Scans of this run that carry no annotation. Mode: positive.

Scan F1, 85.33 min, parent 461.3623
peak_list = {
    100.112: 59,
    123.042: 34,
    149.024: 1000,
    167.036: 41,
    181.084: 67,
    195.099: 31,
    255.120: 118,
    269.136: 59,
    313.160: 34,
    329.157: 43,
    387.170: 91,
    387.208: 31,
    461.358: 159
}

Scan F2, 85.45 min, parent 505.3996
peak_list = {
    283.102: 168,
    343.126: 106,
    351.086: 117,
    373.175: 116,
    387.384: 96,
    416.803: 96,
    431.342: 123,
    445.466: 300,
    447.110: 502,
    448.068: 99,
    469.575: 133,
    487.373: 1000,
    488.374: 220,
    497.082: 332
}

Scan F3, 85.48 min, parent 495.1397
peak_list = {
    259.022: 1000,
    435.268: 54,
    439.195: 276,
    476.398: 31,
    477.370: 84
}

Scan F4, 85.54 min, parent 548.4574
peak_list = {
    305.162: 119,
    417.407: 99,
    418.269: 136,
    448.462: 142,
    449.406: 335,
    461.418: 154,
    475.562: 161,
    488.454: 197,
    490.424: 216,
    491.069: 211,
    503.286: 114,
    513.043: 237,
    530.457: 1000,
    531.433: 627
}

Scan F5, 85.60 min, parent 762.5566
peak_list = {
    100.112: 824,
    184.073: 1000,
    185.077: 44,
    495.266: 62,
    551.328: 125,
    607.391: 88
}

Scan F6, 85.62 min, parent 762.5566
peak_list = {
    184.008: 269,
    607.495: 95,
    663.448: 1000,
    664.244: 44,
    744.658: 108
}

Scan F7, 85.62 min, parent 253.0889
peak_list = {
    100.112: 71,
    108.927: 679,
    109.101: 43,
    116.968: 73,
    123.081: 38,
    126.937: 147,
    132.963: 207,
    150.973: 48,
    168.984: 1000,
    179.068: 49,
    195.036: 82,
    195.100: 48,
    211.031: 197,
    235.167: 43
}

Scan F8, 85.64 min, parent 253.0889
peak_list = {
    123.088: 36,
    137.120: 36,
    165.120: 43,
    168.918: 80,
    177.159: 36,
    179.081: 32,
    193.024: 158,
    195.023: 238,
    207.147: 54,
    210.169: 46,
    210.979: 1000,
    217.238: 104,
    235.147: 547,
    236.117: 56
}

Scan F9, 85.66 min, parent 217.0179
peak_list = {
    115.129: 119,
    129.005: 105,
    155.083: 413,
    157.129: 1000,
    158.080: 163,
    159.102: 127,
    160.999: 127,
    171.089: 90,
    173.166: 470,
    174.179: 75,
    175.096: 340,
    176.052: 413,
    185.165: 141,
    199.125: 900
}

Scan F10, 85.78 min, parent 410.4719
peak_list = {
    100.097: 122,
    216.929: 1000,
    280.242: 81,
    323.070: 94,
    350.252: 314,
    351.213: 120,
    364.329: 61,
    365.297: 121,
    368.305: 64,
    369.119: 122,
    374.298: 99,
    375.242: 60,
    392.272: 796,
    393.283: 510
}

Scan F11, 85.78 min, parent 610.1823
peak_list = {
    149.045: 530,
    167.056: 102,
    221.084: 635,
    225.043: 77,
    239.095: 262,
    266.999: 184,
    281.052: 360,
    283.264: 269,
    285.010: 1000,
    299.062: 417,
    344.977: 167,
    355.070: 961,
    400.985: 284,
    418.995: 161
}

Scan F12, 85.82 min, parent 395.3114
peak_list = {
    109.068: 95,
    137.027: 83,
    151.138: 125,
    179.070: 74,
    193.143: 92,
    307.225: 66,
    321.215: 84,
    335.200: 267,
    337.241: 107,
    349.337: 90,
    351.270: 74,
    359.293: 234,
    377.240: 1000,
    378.190: 139
}

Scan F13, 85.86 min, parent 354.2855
peak_list = {
    103.046: 1000,
    175.082: 689,
    337.265: 292
}

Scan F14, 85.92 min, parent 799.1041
peak_list = {
    184.000: 115,
    604.709: 111,
    655.531: 107,
    657.630: 134,
    711.647: 111,
    738.755: 201,
    739.703: 848,
    740.679: 473,
    741.684: 117,
    755.754: 224,
    763.516: 149,
    780.788: 518,
    781.727: 1000,
    782.747: 113
}

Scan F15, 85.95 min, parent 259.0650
peak_list = {
    130.978: 56,
    156.887: 224,
    171.040: 179,
    175.206: 129,
    195.052: 72,
    199.072: 635,
    213.165: 166,
    215.094: 151,
    216.103: 59,
    217.120: 717,
    223.282: 68,
    227.089: 187,
    241.095: 1000,
    242.101: 466
}

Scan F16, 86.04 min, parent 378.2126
peak_list = {
    97.097: 199,
    99.110: 144,
    100.119: 124,
    113.057: 116,
    123.072: 107,
    248.125: 113,
    318.223: 262,
    319.245: 148,
    320.168: 168,
    343.161: 137,
    359.397: 267,
    360.264: 1000,
    361.264: 706,
    362.097: 106
}

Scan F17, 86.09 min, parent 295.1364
peak_list = {
    123.008: 100,
    149.035: 99,
    159.092: 46,
    177.183: 44,
    181.074: 46,
    207.089: 42,
    221.164: 63,
    235.058: 160,
    237.057: 1000,
    249.152: 67,
    253.147: 65,
    259.168: 106,
    277.134: 927,
    278.222: 45
}

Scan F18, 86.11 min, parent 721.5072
peak_list = {
    184.085: 494,
    477.385: 275,
    517.340: 295,
    575.477: 229,
    589.525: 198,
    591.306: 518,
    603.511: 198,
    623.684: 192,
    633.440: 391,
    661.573: 977,
    663.469: 234,
    703.013: 414,
    703.616: 1000,
    704.520: 223
}

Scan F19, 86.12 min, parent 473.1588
peak_list = {
    103.075: 111,
    116.968: 159,
    123.042: 69,
    181.083: 49,
    195.036: 1000,
    209.078: 62,
    237.083: 395,
    255.120: 49,
    267.120: 86,
    296.942: 65,
    325.160: 48,
    341.157: 51,
    361.156: 126,
    417.219: 162
}

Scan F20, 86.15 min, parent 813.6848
peak_list = {
    184.002: 1000,
    627.623: 43,
    628.562: 189,
    673.539: 56,
    751.798: 32,
    753.824: 93,
    754.680: 54,
    755.708: 54,
    769.700: 34,
    794.853: 42,
    795.736: 369
}

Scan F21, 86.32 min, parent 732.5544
peak_list = {
    183.978: 1000,
    647.377: 32,
    672.525: 60,
    713.693: 56,
    714.708: 217,
    715.544: 150
}

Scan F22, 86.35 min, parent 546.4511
peak_list = {
    447.289: 1000,
    486.555: 41,
    528.421: 121,
    529.362: 314
}

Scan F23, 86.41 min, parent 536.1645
peak_list = {
    147.066: 65,
    149.045: 747,
    167.055: 133,
    221.085: 132,
    223.064: 77,
    225.043: 104,
    281.051: 841,
    299.062: 1000,
    326.966: 124,
    341.018: 93,
    344.977: 349,
    359.029: 130,
    415.037: 127,
    417.858: 93
}

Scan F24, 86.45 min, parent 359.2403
peak_list = {
    123.023: 182,
    197.119: 163,
    211.011: 314,
    247.195: 178,
    271.109: 280,
    285.104: 141,
    299.232: 348,
    300.074: 156,
    301.223: 174,
    303.141: 215,
    313.350: 184,
    317.023: 329,
    341.222: 1000,
    342.294: 453
}

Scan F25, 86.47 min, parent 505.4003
peak_list = {
    283.120: 104,
    401.395: 61,
    417.307: 76,
    429.456: 62,
    431.408: 72,
    443.206: 157,
    445.308: 310,
    446.248: 132,
    447.210: 286,
    448.253: 68,
    469.371: 67,
    487.537: 1000,
    488.522: 206,
    496.720: 102
}

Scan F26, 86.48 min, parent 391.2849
peak_list = {
    113.066: 305,
    148.956: 1000,
    167.044: 216,
    261.053: 228,
    279.121: 925,
    373.274: 125
}

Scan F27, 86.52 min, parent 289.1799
peak_list = {
    106.115: 442,
    107.137: 102,
    149.089: 89,
    189.229: 87,
    191.191: 87,
    205.150: 183,
    211.133: 88,
    219.098: 82,
    227.180: 80,
    229.086: 749,
    230.043: 121,
    233.205: 84,
    271.233: 1000,
    272.190: 292
}

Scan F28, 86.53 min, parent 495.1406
peak_list = {
    217.018: 40,
    259.065: 1000,
    327.079: 222,
    383.141: 392,
    439.203: 316
}

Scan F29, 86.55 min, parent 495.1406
peak_list = {
    258.984: 1000,
    435.348: 40,
    439.173: 274,
    476.474: 35,
    477.349: 64
}

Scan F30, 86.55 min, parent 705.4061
peak_list = {
    123.042: 47,
    137.058: 47,
    181.083: 48,
    184.073: 537,
    185.077: 55,
    186.079: 41,
    235.939: 42,
    253.142: 60,
    255.121: 42,
    259.065: 1000,
    275.253: 41,
    453.220: 113,
    469.329: 270,
    579.362: 178
}

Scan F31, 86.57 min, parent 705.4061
peak_list = {
    184.083: 40,
    259.047: 538,
    469.388: 1000,
    575.531: 49,
    579.394: 97,
    617.547: 59,
    631.577: 37,
    645.710: 125,
    647.539: 54,
    687.512: 280
}

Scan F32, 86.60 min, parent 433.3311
peak_list = {
    85.083: 357,
    99.135: 177,
    127.053: 601,
    141.037: 686,
    148.918: 173,
    275.037: 982,
    289.063: 1000,
    293.119: 317,
    307.201: 296,
    320.878: 516,
    322.867: 419,
    373.180: 84,
    415.157: 300,
    416.111: 84
}

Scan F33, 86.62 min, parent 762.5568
peak_list = {
    100.112: 718,
    184.073: 1000,
    185.077: 38,
    495.266: 67,
    551.328: 106,
    607.391: 77
}

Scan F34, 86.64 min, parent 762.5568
peak_list = {
    183.990: 269,
    607.344: 74,
    663.466: 1000,
    702.560: 38,
    744.639: 88,
    745.745: 38
}

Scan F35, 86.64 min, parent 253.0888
peak_list = {
    100.112: 78,
    108.927: 737,
    109.101: 43,
    116.968: 90,
    123.081: 41,
    126.937: 142,
    132.963: 224,
    149.133: 36,
    150.974: 46,
    168.984: 1000,
    179.068: 43,
    195.036: 69,
    195.101: 45,
    211.031: 196
}

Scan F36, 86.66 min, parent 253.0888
peak_list = {
    169.024: 80,
    175.204: 34,
    179.080: 47,
    193.034: 180,
    195.080: 241,
    197.157: 49,
    207.183: 55,
    211.007: 1000,
    217.187: 107,
    225.215: 31,
    235.130: 516,
    236.070: 34
}

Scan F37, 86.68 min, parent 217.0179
peak_list = {
    111.074: 102,
    115.053: 100,
    155.054: 555,
    157.018: 690,
    157.960: 243,
    159.073: 95,
    161.120: 135,
    171.027: 86,
    173.014: 557,
    175.007: 207,
    175.960: 456,
    189.068: 128,
    199.014: 1000,
    199.981: 136
}

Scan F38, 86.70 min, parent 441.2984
peak_list = {
    253.145: 158,
    255.101: 129,
    269.185: 324,
    283.188: 287,
    309.233: 272,
    311.166: 284,
    315.136: 285,
    353.244: 255,
    367.154: 283,
    381.331: 398,
    383.250: 304,
    395.327: 175,
    423.315: 1000,
    424.295: 327
}

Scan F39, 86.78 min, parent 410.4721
peak_list = {
    164.094: 73,
    216.989: 1000,
    279.203: 75,
    321.209: 49,
    325.240: 79,
    350.306: 240,
    351.224: 73,
    352.336: 107,
    364.380: 91,
    369.225: 98,
    374.316: 71,
    375.314: 130,
    392.349: 785,
    393.286: 510
}

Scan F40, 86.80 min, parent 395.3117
peak_list = {
    109.063: 153,
    123.092: 126,
    151.089: 144,
    165.152: 101,
    193.130: 86,
    209.063: 90,
    235.180: 92,
    321.225: 94,
    335.121: 341,
    337.186: 91,
    349.216: 93,
    359.261: 281,
    377.300: 1000,
    378.268: 174
}

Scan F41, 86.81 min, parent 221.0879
peak_list = {
    102.953: 34,
    104.968: 81,
    116.968: 67,
    118.984: 761,
    132.999: 43,
    161.031: 502,
    179.041: 166,
    221.088: 1000
}

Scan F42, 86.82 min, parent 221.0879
peak_list = {
    109.119: 153,
    111.124: 47,
    121.164: 59,
    133.074: 55,
    137.147: 142,
    161.032: 492,
    163.066: 333,
    164.143: 47,
    165.042: 202,
    175.193: 180,
    179.108: 194,
    193.171: 82,
    203.146: 1000,
    204.124: 160
}

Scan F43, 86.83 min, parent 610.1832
peak_list = {
    149.045: 172,
    167.055: 31,
    221.084: 275,
    239.095: 122,
    267.000: 50,
    281.051: 150,
    283.263: 109,
    285.010: 288,
    299.062: 200,
    344.977: 47,
    355.070: 1000,
    400.985: 127,
    415.037: 101,
    418.996: 68
}

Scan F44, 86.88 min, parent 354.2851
peak_list = {
    103.065: 1000,
    175.018: 705,
    336.383: 76,
    337.212: 319
}

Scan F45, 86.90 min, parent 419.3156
peak_list = {
    113.023: 45,
    127.080: 641,
    141.090: 51,
    148.949: 101,
    261.131: 86,
    275.076: 1000,
    289.213: 73,
    293.146: 281,
    359.194: 65,
    361.231: 53,
    363.237: 68,
    377.102: 80,
    401.360: 187,
    402.371: 54
}

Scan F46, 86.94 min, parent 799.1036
peak_list = {
    184.033: 121,
    410.955: 140,
    605.071: 150,
    627.420: 111,
    711.636: 166,
    725.451: 160,
    738.594: 147,
    739.591: 1000,
    740.686: 297,
    741.682: 163,
    755.567: 274,
    756.705: 117,
    780.791: 498,
    781.693: 855
}

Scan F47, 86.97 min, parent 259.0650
peak_list = {
    157.026: 255,
    159.054: 78,
    171.098: 138,
    175.202: 198,
    182.101: 83,
    185.133: 141,
    199.049: 352,
    201.212: 282,
    217.012: 807,
    218.033: 76,
    223.157: 95,
    231.198: 122,
    241.221: 1000,
    242.175: 314
}

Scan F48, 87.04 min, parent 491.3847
peak_list = {
    285.171: 57,
    391.336: 71,
    392.258: 102,
    403.340: 185,
    417.306: 81,
    431.315: 310,
    433.372: 155,
    435.131: 179,
    445.479: 69,
    455.290: 93,
    463.504: 52,
    473.347: 1000,
    474.326: 120,
    482.919: 130
}

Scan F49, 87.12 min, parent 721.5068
peak_list = {
    100.111: 44,
    123.042: 70,
    177.962: 33,
    181.083: 58,
    184.073: 1000,
    185.077: 134,
    195.097: 53,
    225.218: 41,
    376.218: 40,
    444.874: 37,
    533.375: 46,
    684.369: 34,
    696.431: 48,
    703.700: 39
}

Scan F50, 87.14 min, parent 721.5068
peak_list = {
    184.065: 290,
    485.539: 137,
    489.221: 126,
    559.424: 121,
    575.457: 134,
    591.315: 150,
    597.673: 115,
    633.494: 141,
    647.580: 309,
    661.538: 657,
    663.547: 151,
    686.002: 122,
    703.559: 1000,
    704.582: 181
}

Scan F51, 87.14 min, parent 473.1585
peak_list = {
    103.075: 112,
    116.968: 172,
    123.042: 67,
    181.084: 59,
    195.036: 1000,
    209.079: 61,
    237.083: 370,
    255.120: 66,
    267.121: 115,
    296.942: 75,
    325.163: 67,
    341.157: 64,
    361.158: 110,
    417.219: 160
}

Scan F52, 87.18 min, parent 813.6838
peak_list = {
    183.988: 1000,
    627.488: 60,
    628.570: 172,
    673.568: 60,
    725.633: 34,
    753.561: 76,
    754.620: 52,
    755.623: 75,
    756.577: 52,
    795.016: 60,
    795.740: 406,
    796.913: 69
}

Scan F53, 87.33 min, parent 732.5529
peak_list = {
    184.002: 1000,
    591.513: 57,
    658.490: 33,
    672.683: 81,
    674.519: 36,
    714.680: 288,
    715.551: 232
}

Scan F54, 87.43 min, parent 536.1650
peak_list = {
    147.066: 75,
    149.045: 759,
    167.055: 155,
    221.084: 117,
    223.063: 96,
    225.043: 98,
    281.051: 863,
    299.062: 1000,
    326.966: 109,
    341.018: 97,
    344.977: 353,
    359.029: 126,
    415.037: 149,
    417.857: 102
}

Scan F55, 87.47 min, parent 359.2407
peak_list = {
    123.040: 120,
    196.998: 143,
    208.987: 85,
    210.997: 153,
    255.157: 101,
    260.022: 93,
    271.091: 156,
    285.169: 91,
    299.112: 218,
    301.263: 120,
    313.351: 89,
    317.186: 191,
    341.273: 1000,
    342.230: 411
}

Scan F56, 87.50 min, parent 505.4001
peak_list = {
    269.141: 115,
    311.243: 151,
    349.260: 119,
    359.395: 114,
    406.303: 99,
    417.149: 212,
    431.252: 157,
    445.361: 260,
    447.129: 304,
    460.271: 119,
    470.388: 143,
    487.349: 1000,
    488.495: 231,
    497.146: 193
}

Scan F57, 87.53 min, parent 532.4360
peak_list = {
    210.973: 47,
    255.135: 53,
    433.383: 288,
    445.425: 62,
    447.303: 48,
    472.386: 152,
    473.477: 48,
    474.435: 119,
    475.365: 91,
    488.505: 62,
    496.405: 67,
    513.524: 39,
    514.477: 633,
    515.393: 1000
}

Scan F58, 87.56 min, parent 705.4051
peak_list = {
    123.042: 163,
    181.083: 140,
    184.073: 920,
    185.076: 89,
    195.099: 97,
    197.078: 127,
    239.125: 109,
    251.124: 72,
    255.122: 101,
    259.065: 1000,
    327.078: 250,
    453.217: 120,
    469.330: 219,
    579.362: 101
}

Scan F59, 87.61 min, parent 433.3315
peak_list = {
    98.984: 1000,
    149.023: 413,
    208.953: 135,
    210.950: 164
}

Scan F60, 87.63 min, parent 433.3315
peak_list = {
    99.088: 155,
    127.087: 523,
    141.061: 629,
    148.965: 192,
    208.971: 64,
    275.086: 949,
    289.111: 1000,
    293.161: 276,
    307.150: 224,
    319.001: 83,
    320.911: 525,
    322.892: 427,
    415.348: 219,
    416.383: 67
}

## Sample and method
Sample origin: Mus musculus
MS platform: LTQ Orbitrap Velos Pro
Preparation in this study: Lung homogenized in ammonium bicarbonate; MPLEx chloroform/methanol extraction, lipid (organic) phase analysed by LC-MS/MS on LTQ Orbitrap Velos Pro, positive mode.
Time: 4 days
Material: lung
Method: lipidomics LC-MS/MS positive mode, LTQ Orbitrap Velos Pro
Study: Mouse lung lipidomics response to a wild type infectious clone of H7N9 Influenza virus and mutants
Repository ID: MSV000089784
